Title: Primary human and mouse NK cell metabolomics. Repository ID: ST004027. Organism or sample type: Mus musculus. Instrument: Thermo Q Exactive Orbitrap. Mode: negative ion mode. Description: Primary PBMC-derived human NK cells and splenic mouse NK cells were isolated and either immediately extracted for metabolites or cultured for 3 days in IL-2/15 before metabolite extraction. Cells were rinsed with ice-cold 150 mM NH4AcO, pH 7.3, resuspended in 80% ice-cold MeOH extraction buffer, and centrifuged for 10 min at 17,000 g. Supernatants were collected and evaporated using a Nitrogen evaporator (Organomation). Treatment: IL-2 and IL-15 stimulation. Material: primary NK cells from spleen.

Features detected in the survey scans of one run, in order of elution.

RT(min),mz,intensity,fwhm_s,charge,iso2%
0.38,99.005,6.6e6,7,-,-
0.45,141.923,2.4e5,28,-,-
0.57,79.003,1.6e5,26,-,-
0.61,99.005,6.3e6,25,-,-
0.69,122.993,1.1e6,23,-,-
0.72,543.021,5.3e4,35,-,-
0.76,94.980,1.6e6,14,-,-
0.80,142.995,2.0e6,37,-,-
0.84,101.060,3.7e6,44,-,-
0.99,99.002,5.2e4,9,-,-
1.03,87.044,3.8e5,41,-,-
1.03,184.968,6.0e4,32,-,-
1.07,99.005,7.0e6,37,-,-
1.18,184.968,7.0e4,14,-,-
1.23,143.034,1.2e5,96,-,-
1.30,122.992,8.8e5,9,-,-
1.38,99.005,6.5e6,23,-,-
1.38,142.995,2.0e6,39,-,-
1.41,84.008,5.8e5,9,-,-
1.65,184.967,6.5e4,23,-,-
1.65,232.924,5.5e4,9,-,-
1.72,182.957,1.6e5,75,-,-
1.72,332.174,1.1e5,11,2,-
1.72,819.517,8.6e4,11,-,-
1.76,885.549,2.7e6,11,1,20
1.76,810.529,4.2e5,13,1,-
1.76,747.517,3.2e5,15,1,27
1.76,141.923,2.9e5,23,-,-
1.76,489.277,2.6e5,11,1,-
1.76,773.533,1.6e5,13,-,-
1.76,911.564,1.4e5,11,-,-
1.76,913.579,1.3e5,11,1,-
1.76,98.396,1.2e5,11,-,-
1.76,861.549,1.1e5,13,1,-
1.76,666.059,9.3e4,9,-,-
1.76,933.533,8.2e4,11,-,-
1.76,465.304,8.0e4,11,-,-
1.76,416.761,7.4e4,11,-,-
1.76,98.508,6.2e4,9,-,-
1.76,909.548,5.7e4,9,1,-
